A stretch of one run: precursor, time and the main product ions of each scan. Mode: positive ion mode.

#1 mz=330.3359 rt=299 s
[311.182,7] / [295.285,14] / [294.279,28] / [293.214,10] / [264.267,8] / [263.095,7] / [244.105,9] / [235.216,7] / [171.103,11] / [149.059,100] / [137.132,7] / [131.095,8] / [125.101,11] / [105.034,24]

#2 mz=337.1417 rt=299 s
[335.219,100] / [335.181,23] / [305.153,15] / [293.048,16] / [282.125,14] / [278.185,15] / [267.181,14] / [233.014,14] / [211.019,14] / [209.218,14] / [194.154,18] / [119.082,14] / [107.088,18] / [105.035,16]

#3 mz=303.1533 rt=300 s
[301.139,100] / [290.152,43] / [272.153,38] / [262.151,38] / [241.172,37] / [223.195,37] / [163.112,35] / [153.093,42] / [145.095,43] / [141.107,38] / [125.096,63] / [110.099,37] / [107.082,35] / [93.069,43]

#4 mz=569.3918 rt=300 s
[567.350,69] / [567.302,100] / [554.325,62] / [535.322,97] / [515.328,60] / [411.344,47] / [397.220,69] / [365.203,62] / [363.185,55] / [363.158,48] / [353.186,47] / [227.125,71] / [223.157,52] / [125.095,62]

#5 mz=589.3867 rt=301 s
[572.311,27] / [571.311,46] / [554.300,18] / [553.301,54] / [535.288,13] / [416.236,12] / [415.232,58] / [402.220,20] / [401.217,100] / [397.220,28] / [383.206,37] / [228.131,11] / [227.128,76] / [213.112,37]

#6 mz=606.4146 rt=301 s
[572.311,50] / [571.311,58] / [554.306,22] / [553.302,51] / [416.239,19] / [415.232,48] / [402.218,23] / [401.217,100] / [383.203,46] / [366.139,21] / [365.133,34] / [227.128,47] / [213.112,29] / [125.093,20]

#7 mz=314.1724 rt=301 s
[312.140,5] / [312.112,6] / [295.188,8] / [279.198,8] / [277.215,6] / [263.230,7] / [263.092,6] / [209.113,7] / [172.104,8] / [151.062,6] / [150.062,19] / [149.060,100] / [139.109,5] / [105.034,20]

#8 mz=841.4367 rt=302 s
[839.329,61] / [781.320,56] / [749.931,56] / [528.347,57] / [483.314,70] / [346.217,54] / [279.177,100] / [241.153,56] / [195.118,56] / [168.093,76] / [167.083,67] / [157.115,54] / [155.086,83] / [129.065,76]

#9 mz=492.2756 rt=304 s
[489.275,14] / [341.100,64] / [266.108,11] / [265.102,29] / [211.095,18] / [194.091,24] / [193.085,64] / [151.073,10] / [149.060,100] / [149.022,23] / [123.078,10] / [117.090,51] / [105.034,35] / [95.089,18]

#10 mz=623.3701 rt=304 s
[621.363,58] / [609.328,64] / [587.359,47] / [585.314,58] / [505.268,63] / [459.752,49] / [333.158,68] / [307.172,53] / [227.126,100] / [163.074,53] / [160.124,53] / [107.086,64] / [105.068,46] / [97.101,46]

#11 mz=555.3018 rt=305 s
[555.307,100] / [539.353,54] / [522.347,38] / [496.228,45] / [495.223,63] / [227.123,74] / [209.150,44] / [173.136,38] / [171.098,43] / [149.096,57] / [145.101,46] / [143.106,61] / [135.116,38] / [131.085,70]

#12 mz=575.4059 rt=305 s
[558.334,30] / [557.331,82] / [540.325,17] / [539.323,46] / [416.240,17] / [415.231,100] / [397.222,19] / [388.239,30] / [387.238,95] / [369.226,58] / [337.104,26] / [245.138,26] / [227.128,66] / [125.096,18]

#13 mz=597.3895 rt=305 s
[595.345,100] / [594.320,18] / [583.312,17] / [581.299,17] / [559.237,15] / [548.331,19] / [493.326,15] / [371.210,20] / [363.195,18] / [337.172,17] / [251.090,15] / [237.116,15] / [211.091,20] / [107.086,15]

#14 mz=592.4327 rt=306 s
[575.345,24] / [558.335,26] / [557.332,100] / [540.321,16] / [539.319,46] / [415.231,50] / [399.231,13] / [388.243,23] / [387.235,86] / [369.226,35] / [245.138,21] / [227.127,59] / [125.095,26] / [107.088,13]

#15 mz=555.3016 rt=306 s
[553.380,74] / [553.304,81] / [539.323,100] / [537.343,57] / [521.338,62] / [495.218,66] / [369.229,57] / [367.250,59] / [245.137,81] / [227.128,69] / [173.131,71] / [145.096,62] / [131.084,57] / [117.073,69]

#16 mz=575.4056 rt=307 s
[558.331,22] / [557.330,65] / [540.330,20] / [539.321,56] / [416.234,16] / [415.234,56] / [397.221,16] / [388.242,28] / [387.239,100] / [369.227,69] / [337.105,23] / [261.108,26] / [245.137,27] / [227.128,74]

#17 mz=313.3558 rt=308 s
[295.221,13] / [279.230,10] / [277.213,7] / [268.264,48] / [267.187,7] / [177.088,8] / [150.063,16] / [149.133,9] / [149.059,100] / [142.079,8] / [123.081,6] / [119.090,7] / [109.070,6] / [105.033,30]

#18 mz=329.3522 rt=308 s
[291.189,18] / [269.267,19] / [268.262,100] / [259.210,11] / [253.126,9] / [238.116,10] / [196.998,9] / [149.059,87] / [137.094,12] / [125.095,9] / [123.046,9] / [111.085,8] / [105.033,29] / [93.067,8]

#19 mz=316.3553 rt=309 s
[314.326,12] / [300.291,18] / [268.269,14] / [265.215,15] / [265.137,9] / [194.096,9] / [150.062,20] / [149.134,17] / [149.060,100] / [128.967,8] / [111.039,8] / [106.031,9] / [105.033,68] / [99.040,8]

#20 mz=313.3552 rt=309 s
[311.215,10] / [295.190,14] / [294.280,10] / [279.233,12] / [269.264,11] / [268.262,45] / [267.102,8] / [227.097,8] / [185.090,9] / [155.105,19] / [150.066,10] / [149.059,100] / [115.080,9] / [105.033,37]

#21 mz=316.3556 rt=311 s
[314.326,6] / [296.228,9] / [283.146,5] / [279.230,8] / [269.264,7] / [238.129,4] / [215.166,4] / [209.148,6] / [195.100,4] / [150.062,6] / [149.059,100] / [106.088,10] / [105.071,6] / [105.033,22]

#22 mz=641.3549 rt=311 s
[639.329,38] / [638.368,62] / [627.411,38] / [607.324,40] / [388.129,36] / [301.099,49] / [267.223,33] / [263.081,63] / [245.071,100] / [228.129,45] / [227.127,71] / [227.058,69] / [209.048,78] / [163.153,34]

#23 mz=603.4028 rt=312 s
[586.330,15] / [585.329,47] / [568.318,23] / [567.317,61] / [549.309,12] / [416.234,28] / [415.231,100] / [401.216,12] / [398.226,18] / [397.223,40] / [365.135,50] / [227.127,43] / [171.106,13] / [125.097,17]

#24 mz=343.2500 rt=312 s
[325.196,21] / [308.294,41] / [278.281,16] / [227.129,23] / [171.098,22] / [164.076,9] / [163.076,100] / [155.110,11] / [123.077,8] / [121.065,8] / [106.036,12] / [105.033,48] / [101.025,7] / [96.081,7]

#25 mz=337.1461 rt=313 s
[335.217,100] / [321.197,25] / [320.716,16] / [319.226,17] / [308.222,16] / [286.083,15] / [283.061,17] / [258.987,21] / [235.180,21] / [207.044,17] / [195.094,28] / [193.174,19] / [165.137,17] / [107.092,20]

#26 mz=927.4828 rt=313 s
[925.330,52] / [924.018,75] / [923.424,52] / [747.324,56] / [628.274,58] / [627.283,49] / [567.259,100] / [507.237,70] / [387.190,48] / [205.108,71] / [193.104,75] / [169.103,84] / [129.072,53] / [105.070,49]

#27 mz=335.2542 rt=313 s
[326.155,46] / [316.185,42] / [314.248,48] / [312.182,46] / [303.164,46] / [280.161,44] / [249.040,44] / [237.138,48] / [153.091,48] / [150.061,80] / [149.060,100] / [145.098,44] / [123.077,42] / [106.040,44]

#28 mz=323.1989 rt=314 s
[321.199,47] / [321.110,62] / [259.168,41] / [185.099,26] / [177.090,27] / [176.082,100] / [161.060,29] / [157.074,25] / [151.074,56] / [146.070,30] / [133.066,32] / [115.055,40] / [107.049,35] / [105.070,35]

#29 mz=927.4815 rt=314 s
[923.010,45] / [867.365,44] / [747.301,51] / [687.300,96] / [627.278,57] / [567.257,100] / [447.213,46] / [306.191,46] / [247.151,59] / [237.119,51] / [183.084,43] / [141.068,53] / [117.068,66] / [105.071,43]

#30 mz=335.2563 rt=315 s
[333.202,100] / [319.191,67] / [303.157,45] / [302.218,47] / [295.254,47] / [256.131,53] / [222.101,47] / [194.123,47] / [177.043,51] / [150.064,49] / [149.059,84] / [141.090,45] / [112.988,51] / [106.036,73]

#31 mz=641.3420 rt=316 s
[639.330,38] / [453.246,45] / [451.151,36] / [365.135,42] / [201.161,48] / [199.150,76] / [181.111,55] / [171.116,40] / [167.112,35] / [157.099,62] / [143.085,51] / [131.083,51] / [129.070,98] / [105.070,100]

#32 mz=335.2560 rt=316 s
[333.208,61] / [291.240,36] / [266.145,35] / [257.182,38] / [254.117,36] / [239.114,36] / [238.140,38] / [219.134,36] / [185.160,39] / [181.127,35] / [172.110,45] / [150.063,100] / [149.060,49] / [105.032,49]

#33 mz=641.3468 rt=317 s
[639.381,71] / [639.331,60] / [609.392,54] / [587.398,47] / [582.260,47] / [569.381,51] / [501.298,67] / [365.140,51] / [329.173,76] / [295.219,49] / [227.129,51] / [199.147,100] / [151.109,57] / [145.099,55]

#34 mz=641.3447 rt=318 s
[639.321,72] / [582.266,42] / [581.259,53] / [561.277,48] / [453.253,38] / [328.185,52] / [322.164,37] / [300.293,53] / [271.160,54] / [213.164,52] / [199.146,100] / [157.102,56] / [107.082,46] / [91.054,48]

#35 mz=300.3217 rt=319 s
[283.281,33] / [282.279,100] / [281.206,8] / [264.265,11] / [252.265,6] / [249.119,4] / [243.099,5] / [211.207,4] / [197.188,4] / [185.082,4] / [163.075,5] / [151.113,4] / [133.097,4] / [97.101,4]

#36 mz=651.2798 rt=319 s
[649.398,10] / [649.350,13] / [493.366,6] / [368.253,7] / [339.115,8] / [338.108,43] / [337.201,8] / [337.104,100] / [283.141,8] / [198.124,6] / [189.131,6] / [161.997,6] / [133.083,6] / [129.089,6]

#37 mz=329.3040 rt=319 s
[311.256,13] / [295.224,13] / [277.209,16] / [261.141,10] / [213.010,11] / [193.104,10] / [163.076,10] / [157.087,15] / [155.107,13] / [149.137,10] / [149.058,100] / [109.102,15] / [105.034,21] / [95.051,10]

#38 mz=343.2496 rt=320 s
[326.202,15] / [325.200,45] / [308.199,16] / [307.192,15] / [289.178,18] / [191.108,21] / [171.104,15] / [164.080,31] / [163.074,100] / [155.108,14] / [127.108,15] / [109.100,30] / [105.034,74] / [101.095,13]

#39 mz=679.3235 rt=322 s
[677.428,8] / [677.379,8] / [662.411,8] / [639.430,9] / [523.766,8] / [485.195,10] / [367.142,8] / [366.137,26] / [365.136,100] / [363.177,9] / [362.323,9] / [338.112,18] / [337.102,60] / [149.060,17]

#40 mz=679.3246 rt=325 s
[677.400,4] / [409.227,3] / [390.695,3] / [367.133,6] / [366.140,24] / [365.295,3] / [365.235,4] / [365.135,100] / [358.943,3] / [338.109,10] / [337.104,60] / [184.128,3] / [149.057,3] / [137.062,3]

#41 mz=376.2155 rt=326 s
[343.260,4] / [340.709,4] / [282.085,4] / [225.145,4] / [179.090,4] / [179.065,4] / [169.091,4] / [169.041,5] / [150.062,18] / [149.060,100] / [119.078,4] / [117.069,4] / [112.849,5] / [105.033,10]

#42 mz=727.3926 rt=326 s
[725.383,49] / [724.379,42] / [691.438,25] / [412.237,30] / [411.235,100] / [337.103,36] / [269.160,28] / [245.144,30] / [227.128,27] / [225.164,36] / [181.100,36] / [155.084,34] / [145.100,33] / [143.085,29]

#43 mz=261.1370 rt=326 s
[259.283,100] / [245.218,12] / [241.274,18] / [240.265,10] / [221.127,14] / [201.167,15] / [189.111,20] / [171.101,15] / [165.170,9] / [147.119,18] / [143.105,10] / [139.074,11] / [131.082,9] / [125.095,18]

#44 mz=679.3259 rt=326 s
[519.290,6] / [367.140,5] / [366.136,33] / [365.222,6] / [365.134,100] / [361.238,7] / [361.160,5] / [339.254,5] / [339.110,8] / [338.106,23] / [337.105,74] / [177.128,6] / [175.115,7] / [135.082,5]

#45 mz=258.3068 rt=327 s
[241.182,54] / [240.266,85] / [225.181,51] / [189.110,100] / [176.081,41] / [171.099,90] / [163.076,87] / [148.058,40] / [143.106,46] / [131.089,38] / [126.100,44] / [125.096,93] / [121.098,40] / [105.032,65]

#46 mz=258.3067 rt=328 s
[243.192,17] / [240.268,38] / [225.185,21] / [223.145,16] / [189.115,21] / [171.098,36] / [163.075,100] / [160.991,16] / [143.114,18] / [131.107,15] / [107.082,25] / [105.032,21] / [103.072,17] / [91.051,16]

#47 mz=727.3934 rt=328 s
[725.400,93] / [709.446,59] / [557.311,52] / [547.250,78] / [539.351,80] / [505.237,52] / [461.651,52] / [434.080,70] / [413.207,67] / [225.162,94] / [157.102,80] / [142.075,56] / [131.084,100] / [103.051,50]

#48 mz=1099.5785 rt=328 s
[1096.517,61] / [1095.503,45] / [979.409,61] / [920.409,37] / [919.397,100] / [860.382,43] / [859.370,51] / [799.352,48] / [619.277,52] / [477.263,92] / [219.110,55] / [195.116,35] / [191.091,39] / [104.059,35]

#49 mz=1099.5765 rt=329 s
[1096.495,63] / [1095.514,67] / [1039.441,71] / [979.430,71] / [919.388,100] / [859.381,82] / [740.329,79] / [739.331,90] / [679.304,83] / [620.290,71] / [417.240,63] / [247.149,76] / [206.103,78] / [181.099,88]

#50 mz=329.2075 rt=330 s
[327.258,5] / [299.224,6] / [295.226,7] / [268.143,5] / [257.227,4] / [247.981,5] / [237.123,4] / [161.127,5] / [159.122,5] / [149.060,100] / [147.119,7] / [139.109,5] / [109.096,5] / [105.033,39]

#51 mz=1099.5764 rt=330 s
[920.393,57] / [919.395,86] / [860.378,50] / [859.368,73] / [800.345,61] / [799.350,86] / [740.332,56] / [739.328,100] / [619.291,61] / [477.267,55] / [417.243,69] / [244.133,54] / [193.101,72] / [131.086,50]

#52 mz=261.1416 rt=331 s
[259.287,100] / [243.214,38] / [225.144,24] / [185.136,30] / [163.148,30] / [159.115,32] / [156.087,39] / [147.087,32] / [139.071,59] / [131.084,39]

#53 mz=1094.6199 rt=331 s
[1017.471,70] / [979.396,70] / [919.391,93] / [680.316,68] / [417.240,100] / [339.206,60] / [289.163,72] / [237.135,89] / [231.118,75] / [221.132,100] / [210.135,65] / [209.137,65] / [193.104,75] / [121.064,67]

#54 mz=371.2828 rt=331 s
[369.253,18] / [351.246,19] / [268.263,20] / [245.196,17] / [227.129,20] / [189.112,61] / [171.100,100] / [132.097,17] / [128.121,34] / [127.111,39] / [126.105,16] / [125.095,36] / [109.098,37] / [106.079,18]

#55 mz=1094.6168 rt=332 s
[1017.456,61] / [919.391,100] / [859.401,52] / [799.342,75] / [417.241,94] / [375.244,48] / [239.138,49] / [219.114,52] / [208.122,48] / [193.101,49] / [145.099,56] / [141.069,48] / [119.083,61] / [105.069,51]

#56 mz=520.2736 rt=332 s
[337.131,14] / [309.250,10] / [293.102,38] / [245.137,16] / [227.127,12] / [225.166,12] / [213.106,10] / [193.085,27] / [184.073,34] / [163.073,36] / [150.062,14] / [149.059,100] / [149.023,10] / [105.032,26]

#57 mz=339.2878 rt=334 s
[337.235,24] / [337.205,3] / [337.104,100] / [336.075,3] / [320.231,3] / [301.302,4] / [292.226,3] / [239.963,3] / [207.152,4] / [197.191,3] / [183.072,3] / [179.009,4] / [128.011,4] / [105.032,6]

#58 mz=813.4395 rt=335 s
[811.440,51] / [793.459,54] / [732.363,61] / [513.248,56] / [433.260,57] / [311.193,54] / [251.180,100] / [185.131,46] / [177.157,46] / [157.101,62] / [155.085,61] / [131.084,48] / [117.068,64] / [107.086,57]

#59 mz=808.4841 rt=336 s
[805.568,29] / [733.338,62] / [732.354,31] / [731.349,100] / [492.278,37] / [491.262,38] / [453.229,39] / [431.236,50] / [371.224,35] / [311.200,51] / [157.105,28] / [145.099,32] / [141.069,30] / [119.086,32]

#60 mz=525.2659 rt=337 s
[507.342,71] / [489.343,64] / [487.273,82] / [473.287,62] / [469.349,78] / [467.326,78] / [461.279,71] / [409.142,89] / [379.656,67] / [245.143,69] / [163.075,76] / [149.093,100] / [144.089,62] / [113.100,69]

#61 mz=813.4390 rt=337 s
[811.764,60] / [811.445,92] / [811.407,60] / [733.358,78] / [732.347,78] / [453.236,83] / [251.180,100] / [183.117,70] / [181.102,80] / [169.100,68] / [141.069,65] / [131.086,62] / [129.068,67] / [105.071,82]

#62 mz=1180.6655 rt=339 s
[1065.458,68] / [1043.476,43] / [1005.435,100] / [946.396,41] / [945.404,67] / [885.397,71] / [825.359,43] / [503.269,68] / [461.264,58] / [383.238,56] / [209.132,66] / [195.118,41] / [129.068,50] / [117.072,49]

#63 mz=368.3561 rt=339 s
[366.139,100] / [350.238,8] / [331.189,18] / [328.662,9] / [308.271,11] / [307.264,33] / [277.216,15] / [186.130,15] / [159.113,10] / [125.095,8] / [106.084,21] / [105.921,8] / [105.071,7] / [97.064,7]

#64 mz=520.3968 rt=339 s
[517.321,28] / [502.334,24] / [372.144,20] / [305.234,19] / [278.181,22] / [221.116,41] / [184.074,86] / [163.073,100] / [155.105,31] / [124.999,32] / [117.089,32] / [105.110,29] / [105.033,28] / [104.106,30]

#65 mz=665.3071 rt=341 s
[663.387,12] / [644.381,12] / [424.239,11] / [386.185,11] / [355.220,13] / [353.077,12] / [352.213,15] / [352.125,26] / [351.119,100] / [337.104,45] / [327.178,12] / [293.144,10] / [212.138,11] / [163.071,11]

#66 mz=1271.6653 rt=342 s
[1267.556,29] / [1213.505,27] / [1212.511,52] / [1211.511,72] / [1152.495,45] / [1151.481,100] / [1093.499,35] / [1091.488,43] / [1091.452,28] / [1031.450,38] / [972.437,31] / [529.294,29] / [295.176,42] / [283.178,28]

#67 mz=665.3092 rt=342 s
[665.308,10] / [663.432,11] / [663.371,16] / [553.352,10] / [415.662,9] / [352.125,24] / [351.121,100] / [343.216,11] / [338.112,24] / [337.105,87] / [319.159,9] / [191.149,10] / [149.061,9] / [123.077,13]

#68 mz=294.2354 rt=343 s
[277.219,100] / [277.172,63] / [276.197,59] / [250.228,54] / [239.185,59] / [219.206,100] / [211.126,56] / [192.106,73] / [175.143,54] / [175.093,59] / [173.134,61] / [151.076,56] / [115.951,54] / [97.064,56]

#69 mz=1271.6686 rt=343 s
[1269.578,26] / [1268.589,24] / [1267.552,29] / [1212.513,27] / [1211.512,68] / [1152.487,30] / [1151.491,100] / [1092.476,37] / [1091.471,53] / [1031.441,29] / [971.432,27] / [911.397,28] / [851.386,39] / [589.319,30]

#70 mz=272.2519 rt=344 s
[254.211,11] / [215.181,14] / [184.176,8] / [183.174,100] / [165.164,9] / [164.155,10] / [161.026,8] / [123.118,8] / [110.107,8] / [109.102,28] / [105.035,9] / [95.086,21] / [91.057,8] / [90.055,47]

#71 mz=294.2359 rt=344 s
[292.193,83] / [267.239,77] / [255.232,70] / [222.928,80] / [221.121,70] / [205.125,83] / [201.150,77] / [197.121,70] / [177.165,87] / [163.107,70] / [159.120,90] / [137.097,100] / [121.104,70] / [111.044,73]

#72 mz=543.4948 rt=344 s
[508.362,15] / [507.359,15] / [498.496,16] / [493.331,11] / [487.320,11] / [399.158,10] / [397.285,10] / [397.155,11] / [337.107,25] / [279.171,10] / [272.221,100] / [181.127,10] / [125.097,10] / [123.079,11]

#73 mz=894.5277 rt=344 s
[819.409,43] / [818.385,51] / [817.381,100] / [578.300,45] / [517.275,66] / [458.268,39] / [337.213,42] / [277.192,51] / [221.134,62] / [211.146,38] / [197.130,38] / [157.099,41] / [131.085,49] / [105.069,72]

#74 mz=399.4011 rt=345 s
[328.173,2] / [298.300,5] / [297.297,21] / [296.295,100]

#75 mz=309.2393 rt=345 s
[291.191,12] / [275.192,10] / [269.059,8] / [267.159,7] / [249.145,8] / [194.125,32] / [193.122,100] / [179.102,8] / [177.124,8] / [165.129,7] / [159.115,7] / [155.070,11] / [151.117,7] / [125.096,20]

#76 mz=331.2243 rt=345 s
[316.217,6] / [276.209,6] / [255.139,7] / [244.036,6] / [243.065,6] / [242.145,6] / [228.131,7] / [220.087,6] / [193.152,6] / [150.062,21] / [149.059,100] / [137.102,7] / [119.139,6] / [105.033,32]

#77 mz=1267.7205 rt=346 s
[1212.503,68] / [1211.500,93] / [1152.477,57] / [1151.485,100] / [1092.471,73] / [1091.456,77] / [1031.443,63] / [972.429,72] / [971.409,53] / [791.376,49] / [219.114,52] / [209.134,57] / [183.120,48] / [145.097,46]

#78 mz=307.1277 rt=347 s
[292.198,13] / [291.196,100] / [273.185,6] / [263.199,21] / [245.188,11] / [191.105,8] / [179.108,13] / [171.101,10] / [165.091,15] / [164.079,8] / [163.075,36] / [153.092,20] / [135.078,10] / [125.096,10]

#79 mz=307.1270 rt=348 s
[292.201,21] / [291.196,69] / [273.182,19] / [263.200,42] / [220.158,19] / [195.041,19] / [193.114,27] / [182.118,18] / [164.081,21] / [163.074,100] / [112.990,18] / [106.031,17] / [105.033,27] / [91.054,17]

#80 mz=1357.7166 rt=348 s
[1354.624,31] / [1353.608,29] / [1299.537,29] / [1298.547,72] / [1297.539,100] / [1238.541,49] / [1237.526,60] / [1178.496,38] / [1177.507,36] / [1118.476,34] / [1117.493,34] / [997.453,37] / [435.265,31] / [117.070,33]

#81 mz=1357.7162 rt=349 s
[1354.630,29] / [1353.613,28] / [1299.548,30] / [1298.568,47] / [1297.549,100] / [1238.526,46] / [1237.527,49] / [1178.504,49] / [1177.499,60] / [1118.498,29] / [1117.498,42] / [675.360,33] / [311.179,35] / [221.133,27]

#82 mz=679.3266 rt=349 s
[677.422,6] / [676.439,7] / [603.393,6] / [455.368,7] / [366.137,48] / [365.136,100] / [339.106,7] / [338.104,16] / [337.104,54] / [336.159,6] / [289.197,6] / [283.088,5] / [279.241,5] / [157.100,5]

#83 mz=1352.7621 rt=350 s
[1298.555,100] / [1297.552,99] / [1238.522,34] / [1237.520,84] / [1177.506,48] / [1117.478,67] / [735.382,44] / [469.261,38] / [453.283,33] / [271.150,43] / [257.130,40] / [247.152,34] / [205.102,33] / [197.133,46]

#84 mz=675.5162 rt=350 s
[673.378,11] / [642.128,8] / [639.444,8] / [469.200,8] / [433.164,8] / [405.226,8] / [365.136,100] / [338.107,10] / [337.173,7] / [337.103,41] / [315.119,8] / [216.124,7] / [161.103,13] / [149.061,8]

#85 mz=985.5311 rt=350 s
[983.444,50] / [685.314,84] / [626.293,50] / [625.297,79] / [303.209,62] / [248.150,49] / [247.142,57] / [221.133,71] / [219.132,62] / [208.120,50] / [205.103,79] / [145.106,100] / [141.071,60] / [119.089,66]

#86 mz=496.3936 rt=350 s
[494.254,55] / [493.250,43] / [479.294,43] / [463.350,73] / [398.765,53] / [355.268,43] / [337.100,47] / [302.680,45] / [267.181,42] / [261.038,43] / [184.078,92] / [171.120,58] / [124.998,100] / [104.106,100]

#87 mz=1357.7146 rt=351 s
[1354.619,29] / [1299.544,41] / [1298.551,39] / [1297.540,100] / [1239.527,27] / [1238.524,63] / [1237.517,65] / [1180.528,25] / [1179.513,20] / [1178.508,35] / [1177.505,34] / [1118.486,22] / [1117.478,48] / [997.422,24]

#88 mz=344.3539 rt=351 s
[337.176,6] / [303.189,6] / [285.273,6] / [266.155,8] / [241.238,6] / [227.130,8] / [187.100,7] / [167.069,6] / [164.077,28] / [163.076,100] / [121.104,6] / [106.038,7] / [105.033,53] / [97.064,6]

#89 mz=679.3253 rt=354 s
[679.325,2] / [661.374,2] / [513.272,2] / [511.256,3] / [367.146,4] / [366.140,18] / [365.135,66] / [339.105,4] / [338.107,29] / [337.200,5] / [337.105,100] / [336.191,2] / [335.186,4] / [317.174,3]

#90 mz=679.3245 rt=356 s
[677.437,3] / [677.387,3] / [475.266,2] / [402.167,2] / [381.196,3] / [367.140,4] / [366.138,18] / [365.137,88] / [339.109,5] / [338.108,24] / [337.104,100] / [335.203,3] / [241.169,2] / [237.122,2]

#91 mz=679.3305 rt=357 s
[677.427,3] / [643.464,2] / [563.350,3] / [427.332,3] / [380.188,2] / [379.247,3] / [366.137,18] / [365.135,81] / [339.111,4] / [338.109,12] / [337.106,100] / [209.128,2] / [197.155,2] / [193.122,2]

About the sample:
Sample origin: Homo sapiens
MS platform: maXis
Sample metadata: material: skin swab
Title: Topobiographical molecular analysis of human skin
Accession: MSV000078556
